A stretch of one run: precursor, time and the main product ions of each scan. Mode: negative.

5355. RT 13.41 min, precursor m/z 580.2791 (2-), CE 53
<pre>
(88.0410,100.00)
(91.9736,45.92)
(131.4952,56.25)
(132.8591,40.28)
(133.5881,41.94)
(154.3093,53.42)
(356.0879,42.02)
(419.8929,45.21)
(441.9322,46.24)
(517.3042,48.46)
(580.2775,80.71)
(1021.1788,49.63)
</pre>

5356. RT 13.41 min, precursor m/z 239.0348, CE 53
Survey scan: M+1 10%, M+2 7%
<pre>
(62.0272,10.86)
(71.0209,12.49)
(79.9578,100.00)
(85.9426,11.60)
(91.0462,14.18)
(94.1247,12.54)
(100.9254,13.46)
(124.0087,84.28)
(197.8059,12.35)
(224.7465,12.62)
</pre>

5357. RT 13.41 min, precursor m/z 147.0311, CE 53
<pre>
(61.9882,100.00)
(63.6620,8.68)
(87.0095,12.61)
(101.5386,13.40)
</pre>

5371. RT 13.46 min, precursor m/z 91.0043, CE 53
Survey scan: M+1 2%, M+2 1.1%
<pre>
(57.7415,89.36)
(60.1022,68.04)
(72.8729,92.02)
(76.9321,100.00)
</pre>

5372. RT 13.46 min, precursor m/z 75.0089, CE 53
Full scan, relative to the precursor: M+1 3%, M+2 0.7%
<pre>
(51.3045,5.51)
(75.0090,100.00)
</pre>

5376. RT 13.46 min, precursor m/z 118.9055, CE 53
<pre>
(70.0882,72.07)
(87.4640,65.14)
(91.9767,83.94)
(92.5398,67.92)
(95.1541,100.00)
</pre>

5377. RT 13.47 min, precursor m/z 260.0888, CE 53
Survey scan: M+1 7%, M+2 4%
<pre>
(50.7796,55.27)
(55.2207,60.06)
(64.9489,70.85)
(67.1288,68.85)
(73.2096,71.78)
(93.0644,73.73)
(257.8484,100.00)
</pre>

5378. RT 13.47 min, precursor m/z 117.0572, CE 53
<pre>
(71.0504,30.32)
(73.0297,33.11)
(99.9268,100.00)
(117.0574,44.14)
</pre>

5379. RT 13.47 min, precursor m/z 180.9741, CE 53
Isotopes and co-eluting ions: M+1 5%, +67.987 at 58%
<pre>
(62.8924,85.99)
(111.0711,86.67)
(127.8812,93.21)
(136.1251,100.00)
</pre>

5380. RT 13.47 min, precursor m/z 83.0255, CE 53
<pre>
(51.8856,40.89)
(56.7051,44.63)
(61.9076,46.68)
(69.1647,51.37)
(74.2385,51.66)
(78.8838,51.81)
(83.0257,100.00)
</pre>

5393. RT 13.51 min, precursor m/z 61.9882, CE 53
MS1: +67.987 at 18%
<pre>
(61.9884,100.00)
</pre>

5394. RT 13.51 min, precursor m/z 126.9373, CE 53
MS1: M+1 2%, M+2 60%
<pre>
(64.9811,25.49)
(82.9467,97.31)
(91.9735,100.00)
(91.9785,30.15)
</pre>

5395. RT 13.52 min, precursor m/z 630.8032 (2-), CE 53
<pre>
(88.0411,20.72)
(91.0549,10.00)
(96.0100,19.75)
(97.9768,10.36)
(100.8849,10.95)
(102.5949,10.30)
(130.0634,19.41)
(279.1833,15.80)
(437.0800,12.14)
(582.0269,13.81)
(630.8031,100.00)
</pre>

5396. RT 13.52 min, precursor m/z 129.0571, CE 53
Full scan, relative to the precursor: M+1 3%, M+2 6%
<pre>
(52.8091,29.03)
(53.3800,25.02)
(55.6915,24.06)
(59.3466,30.88)
(62.9130,29.08)
(84.9437,52.54)
(91.9752,100.00)
(107.8010,33.03)
</pre>

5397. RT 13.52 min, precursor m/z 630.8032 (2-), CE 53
<pre>
(88.0410,36.93)
(96.0100,37.35)
(114.8903,15.04)
(115.2101,15.57)
(127.1723,18.90)
(130.0638,51.37)
(138.1556,16.02)
(139.3799,16.24)
(197.5801,17.81)
(226.0278,17.53)
(546.5566,18.81)
(580.2666,19.87)
(621.7991,24.37)
(622.2964,22.32)
(630.7966,100.00)
</pre>

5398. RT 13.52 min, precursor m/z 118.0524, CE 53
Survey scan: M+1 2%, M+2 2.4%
<pre>
(59.9164,26.90)
(72.0090,43.46)
(74.0250,100.00)
(91.9733,93.65)
</pre>

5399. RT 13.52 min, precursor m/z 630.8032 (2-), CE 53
<pre>
(88.0409,74.05)
(95.8416,65.87)
(97.0860,75.17)
(107.0555,67.29)
(107.8721,68.22)
(110.0260,76.20)
(127.1530,82.22)
(163.4807,88.05)
(365.4936,93.49)
(428.0286,90.45)
(839.3999,81.34)
(1100.1997,100.00)
</pre>

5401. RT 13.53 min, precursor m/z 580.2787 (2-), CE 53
<pre>
(88.4143,84.32)
(91.9769,97.75)
(94.7609,77.19)
(110.3860,87.45)
(113.1025,83.29)
(116.3832,89.59)
(164.7716,77.09)
(335.1190,88.03)
(346.8771,100.00)
(372.9592,81.92)
</pre>

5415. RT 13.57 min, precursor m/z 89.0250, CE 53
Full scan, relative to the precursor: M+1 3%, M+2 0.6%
<pre>
(71.0138,2.18)
(87.0097,1.69)
(89.0251,100.00)
</pre>

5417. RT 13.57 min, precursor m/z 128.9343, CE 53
<pre>
(58.9997,59.33)
(71.9388,58.15)
(80.0279,67.33)
(84.9436,100.00)
</pre>

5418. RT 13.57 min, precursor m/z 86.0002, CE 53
<pre>
(62.3351,18.04)
(86.0002,100.00)
</pre>

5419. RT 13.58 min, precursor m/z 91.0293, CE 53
<pre>
(53.0443,23.82)
(54.0842,25.78)
(82.0392,37.96)
(91.0296,100.00)
</pre>

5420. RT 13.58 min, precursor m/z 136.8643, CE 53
<pre>
(54.3861,11.35)
(63.2158,12.11)
(65.2529,14.62)
(74.6396,14.32)
(81.6209,12.99)
(93.0354,61.91)
(130.1114,13.96)
(136.8641,100.00)
</pre>

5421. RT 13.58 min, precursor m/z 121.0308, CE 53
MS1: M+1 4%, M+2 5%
<pre>
(50.0743,15.14)
(73.7855,15.77)
(121.0311,100.00)
</pre>

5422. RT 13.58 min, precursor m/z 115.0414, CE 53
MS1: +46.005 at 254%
<pre>
(76.9081,93.60)
(77.8287,100.00)
(88.3298,95.26)
</pre>

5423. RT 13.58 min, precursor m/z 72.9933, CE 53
<pre>
(55.0135,80.86)
(65.9350,100.00)
</pre>

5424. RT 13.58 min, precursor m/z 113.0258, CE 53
<pre>
(67.0613,3.76)
(68.9958,100.00)
(85.0300,5.01)
</pre>

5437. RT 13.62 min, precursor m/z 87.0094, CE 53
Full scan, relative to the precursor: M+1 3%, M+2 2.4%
<pre>
(63.3485,13.92)
(64.0336,15.27)
(70.7936,15.45)
(87.0096,100.00)
</pre>

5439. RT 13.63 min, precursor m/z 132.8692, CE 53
<pre>
(50.0321,3.70)
(51.0214,3.11)
(73.0160,4.24)
(91.9755,18.91)
(104.0966,4.41)
(132.8692,100.00)
</pre>

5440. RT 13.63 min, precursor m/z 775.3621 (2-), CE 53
<pre>
(137.4953,6.79)
(138.3462,6.70)
(169.0019,7.41)
(173.1049,8.85)
(179.0061,7.84)
(191.4825,7.95)
(202.8790,10.22)
(543.3327,11.32)
(775.3646,100.00)
</pre>

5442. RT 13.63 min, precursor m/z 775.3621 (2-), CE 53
<pre>
(114.0481,6.88)
(130.0620,8.53)
(131.0835,22.53)
(137.1094,8.22)
(137.1837,8.70)
(141.3316,9.54)
(161.5424,8.51)
(215.7125,9.84)
(673.8273,17.02)
(688.6707,13.60)
(775.3668,100.00)
(916.5786,16.85)
(952.1016,17.21)
(1236.2937,17.50)
</pre>

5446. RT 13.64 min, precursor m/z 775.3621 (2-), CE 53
<pre>
(112.7685,58.11)
(126.1352,37.58)
(180.0384,58.11)
(222.4291,60.64)
(259.1448,63.34)
(277.1311,60.14)
(287.2691,70.16)
(312.1303,100.00)
(315.1145,79.05)
</pre>

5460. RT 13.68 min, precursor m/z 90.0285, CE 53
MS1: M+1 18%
<pre>
(51.2424,3.97)
(55.2722,4.08)
(86.6154,5.12)
(90.0285,100.00)
</pre>

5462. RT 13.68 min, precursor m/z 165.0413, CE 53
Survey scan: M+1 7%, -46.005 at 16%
<pre>
(59.0138,18.76)
(60.9192,10.46)
(75.0090,100.00)
(165.0415,37.55)
</pre>

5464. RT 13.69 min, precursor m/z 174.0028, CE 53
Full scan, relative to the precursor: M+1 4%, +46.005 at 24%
<pre>
(53.6601,5.24)
(55.1967,5.39)
(56.8260,5.12)
(60.8597,4.97)
(61.9883,100.00)
(67.4810,5.20)
(75.8238,5.18)
(88.3856,5.87)
(131.0843,7.94)
(131.1791,5.91)
(136.9111,6.73)
</pre>

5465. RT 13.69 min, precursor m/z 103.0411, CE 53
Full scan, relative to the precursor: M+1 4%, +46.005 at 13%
<pre>
(63.5500,47.39)
(70.9672,47.80)
(74.0250,100.00)
(85.9583,46.07)
(87.5929,56.84)
</pre>

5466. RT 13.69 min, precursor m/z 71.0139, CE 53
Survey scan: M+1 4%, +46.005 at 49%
<pre>
(69.2930,42.80)
(71.0140,100.00)
</pre>

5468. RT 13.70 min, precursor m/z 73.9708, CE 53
<pre>
(50.9736,91.50)
(60.7030,98.49)
(71.4776,100.00)
</pre>

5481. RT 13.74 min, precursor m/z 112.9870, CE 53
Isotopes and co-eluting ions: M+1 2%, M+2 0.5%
<pre>
(51.8692,3.80)
(68.9958,100.00)
(70.9695,4.38)
(86.7278,4.51)
(112.9874,4.54)
</pre>

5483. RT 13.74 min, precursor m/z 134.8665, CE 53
<pre>
(59.0137,6.71)
(75.0090,45.80)
(89.0250,9.53)
(91.9743,4.24)
(134.8667,100.00)
</pre>

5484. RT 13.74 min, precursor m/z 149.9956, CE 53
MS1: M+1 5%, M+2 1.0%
<pre>
(60.4007,57.57)
(68.6284,70.46)
(97.4448,76.81)
(106.0055,100.00)
(122.0945,79.88)
</pre>

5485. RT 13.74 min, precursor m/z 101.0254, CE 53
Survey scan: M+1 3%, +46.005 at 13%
<pre>
(56.9874,63.67)
(73.0296,100.00)
(76.8274,72.61)
</pre>

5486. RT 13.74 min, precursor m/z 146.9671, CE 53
<pre>
(58.9588,14.05)
(61.9883,100.00)
(82.0142,4.48)
(87.9260,29.39)
(89.0250,6.46)
(94.0189,4.57)
(102.9499,25.59)
(118.0296,4.98)
(123.9480,8.53)
(126.1298,4.94)
</pre>

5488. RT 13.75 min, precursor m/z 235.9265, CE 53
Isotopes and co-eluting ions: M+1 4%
<pre>
(71.8782,74.66)
(81.8422,92.58)
(86.2050,100.00)
(96.9342,80.13)
(112.3419,75.15)
(158.4645,80.62)
(188.5561,89.65)
</pre>

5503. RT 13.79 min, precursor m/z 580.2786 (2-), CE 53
<pre>
(85.7569,74.51)
(108.3994,71.29)
(580.2864,81.01)
(1122.5917,100.00)
</pre>

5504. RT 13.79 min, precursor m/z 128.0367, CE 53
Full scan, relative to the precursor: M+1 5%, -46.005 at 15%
<pre>
(52.9664,40.01)
(53.9299,33.98)
(91.9760,56.88)
(101.8843,58.84)
(128.0370,100.00)
</pre>

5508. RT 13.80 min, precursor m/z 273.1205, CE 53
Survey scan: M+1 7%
<pre>
(73.0410,63.82)
(90.0401,30.98)
(91.9730,44.48)
(107.9315,37.87)
(127.0523,44.19)
(273.1219,100.00)
</pre>

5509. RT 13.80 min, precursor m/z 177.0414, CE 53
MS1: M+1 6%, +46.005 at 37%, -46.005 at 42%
<pre>
(56.5897,86.82)
(61.9886,87.60)
(65.2694,86.38)
(79.7493,83.54)
(85.7231,92.09)
(99.4814,95.31)
(142.8582,94.48)
(155.6744,100.00)
(158.5747,88.43)
</pre>

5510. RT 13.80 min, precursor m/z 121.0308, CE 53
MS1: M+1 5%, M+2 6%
<pre>
(57.0861,46.68)
(71.0285,45.39)
(79.0041,44.56)
(91.9754,76.27)
(94.0308,100.00)
</pre>

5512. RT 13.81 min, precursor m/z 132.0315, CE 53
<pre>
(63.1013,81.01)
(64.3012,75.00)
(68.1065,75.59)
(84.8363,78.81)
(90.2537,92.87)
(91.9715,97.41)
(104.4292,100.00)
(111.4102,97.12)
</pre>

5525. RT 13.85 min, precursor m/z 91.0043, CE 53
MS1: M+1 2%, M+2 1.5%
<pre>
(50.9140,87.78)
(50.9168,94.92)
(82.9052,100.00)
</pre>

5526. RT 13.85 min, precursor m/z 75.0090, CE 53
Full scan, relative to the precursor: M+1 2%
<pre>
(52.0943,4.64)
(71.7513,5.33)
(75.0089,100.00)
</pre>

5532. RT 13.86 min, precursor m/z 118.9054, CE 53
<pre>
(59.0137,90.04)
(63.0930,65.09)
(91.9753,100.00)
</pre>

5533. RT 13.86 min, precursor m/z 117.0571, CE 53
<pre>
(59.0137,26.25)
(71.0502,50.15)
(73.0298,51.12)
(99.9269,100.00)
(117.0570,60.25)
</pre>

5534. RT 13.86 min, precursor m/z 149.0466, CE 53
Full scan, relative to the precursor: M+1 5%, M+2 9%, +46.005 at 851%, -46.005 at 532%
<pre>
(50.1912,44.04)
(51.1391,40.60)
(52.6153,44.56)
(55.8381,50.98)
(57.9727,44.17)
(78.3459,54.59)
(89.0252,100.00)
(121.2691,48.58)
(149.0470,69.34)
</pre>

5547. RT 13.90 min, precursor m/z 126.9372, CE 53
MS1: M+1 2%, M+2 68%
<pre>
(65.0835,90.97)
(82.9464,100.00)
</pre>

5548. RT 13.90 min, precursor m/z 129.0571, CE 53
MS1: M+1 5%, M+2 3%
<pre>
(58.0779,60.69)
(91.9720,98.93)
(91.9771,100.00)
(126.1254,66.31)
</pre>

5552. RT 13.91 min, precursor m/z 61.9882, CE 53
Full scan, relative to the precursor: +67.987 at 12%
<pre>
(61.9883,100.00)
</pre>

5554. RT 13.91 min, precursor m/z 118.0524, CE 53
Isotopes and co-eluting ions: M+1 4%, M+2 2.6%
<pre>
(55.0531,49.78)
(72.0095,65.53)
(74.0251,100.00)
(91.9736,94.58)
</pre>

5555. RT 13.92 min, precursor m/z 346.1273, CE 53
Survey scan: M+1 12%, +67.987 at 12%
<pre>
(53.7056,11.78)
(58.8473,12.67)
(69.3396,12.74)
(69.9456,14.81)
(83.3562,12.65)
(89.0251,100.00)
</pre>

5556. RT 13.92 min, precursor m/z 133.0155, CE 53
<pre>
(71.0141,82.27)
(75.0372,43.69)
(85.0898,50.53)
(115.0050,100.00)
(117.8594,64.79)
(119.9552,50.68)
</pre>

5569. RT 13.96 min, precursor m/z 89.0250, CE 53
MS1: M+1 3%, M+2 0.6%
<pre>
(71.0139,3.29)
(87.0094,1.68)
(89.0252,100.00)
</pre>

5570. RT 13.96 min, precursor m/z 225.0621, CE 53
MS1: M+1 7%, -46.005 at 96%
<pre>
(50.9429,39.33)
(51.9225,43.75)
(59.0137,100.00)
(89.0251,59.13)
(207.2163,56.64)
</pre>

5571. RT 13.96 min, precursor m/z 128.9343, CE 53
<pre>
(55.2515,71.97)
(57.4929,97.95)
(79.8920,94.48)
(84.9432,94.29)
(96.3167,100.00)
</pre>

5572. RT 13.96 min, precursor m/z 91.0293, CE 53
<pre>
(58.3022,36.99)
(78.1359,47.09)
(87.3123,41.11)
(89.4477,39.67)
(91.0296,100.00)
</pre>

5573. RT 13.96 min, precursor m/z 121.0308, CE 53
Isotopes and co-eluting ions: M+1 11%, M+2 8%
<pre>
(91.9762,22.19)
(106.0477,12.96)
(108.0240,14.34)
(121.0309,100.00)
</pre>

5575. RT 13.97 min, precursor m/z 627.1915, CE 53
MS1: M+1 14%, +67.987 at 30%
<pre>
(76.0310,62.26)
(91.9737,100.00)
(143.8519,61.08)
(332.6528,64.75)
</pre>

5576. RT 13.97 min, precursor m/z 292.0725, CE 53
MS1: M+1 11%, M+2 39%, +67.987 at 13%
<pre>
(78.9594,100.00)
(91.9758,54.15)
(96.7667,23.29)
(120.7790,21.64)
(132.2195,20.54)
(134.4019,22.96)
</pre>

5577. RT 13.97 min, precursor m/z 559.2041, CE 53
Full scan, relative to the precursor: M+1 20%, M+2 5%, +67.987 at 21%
<pre>
(68.9259,53.12)
(78.9595,100.00)
(103.1019,50.54)
(338.3092,58.50)
(346.8259,55.22)
</pre>

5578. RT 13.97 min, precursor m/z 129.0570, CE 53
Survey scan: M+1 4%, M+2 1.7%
<pre>
(53.7854,69.68)
(58.6960,64.70)
(58.9351,66.89)
(69.2499,70.26)
(85.0664,100.00)
(85.3656,79.69)
</pre>

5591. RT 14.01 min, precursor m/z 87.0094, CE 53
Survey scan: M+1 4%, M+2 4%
<pre>
(54.9199,12.78)
(58.5473,14.50)
(65.8044,18.42)
(72.1009,16.99)
(87.0091,100.00)
</pre>

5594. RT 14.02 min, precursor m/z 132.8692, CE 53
<pre>
(71.0140,14.51)
(104.0745,9.05)
(105.0714,11.88)
(115.0051,19.68)
(132.8693,100.00)
</pre>

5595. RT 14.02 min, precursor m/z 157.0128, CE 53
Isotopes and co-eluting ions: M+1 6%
<pre>
(50.9574,12.85)
(59.9926,18.20)
(60.9548,13.13)
(64.8942,12.25)
(85.0492,20.02)
(86.9010,16.72)
(89.0252,100.00)
(91.9747,23.34)
</pre>

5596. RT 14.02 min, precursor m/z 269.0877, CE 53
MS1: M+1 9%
<pre>
(51.9677,33.40)
(88.9846,39.40)
(89.0251,100.00)
(113.9304,40.41)
(245.0322,50.20)
(266.7957,42.46)
</pre>

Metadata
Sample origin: Rattus norvegicus
Instrument: Thermo Q Exactive Orbitrap
Preparation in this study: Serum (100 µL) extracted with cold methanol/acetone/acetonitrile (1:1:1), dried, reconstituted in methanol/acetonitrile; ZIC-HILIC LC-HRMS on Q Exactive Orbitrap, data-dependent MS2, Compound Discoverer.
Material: serum
Time: 3 weeks treatment
Treatment: vehicle (saline)
Health: control (group housed)
Sample: group: Control
Dataset: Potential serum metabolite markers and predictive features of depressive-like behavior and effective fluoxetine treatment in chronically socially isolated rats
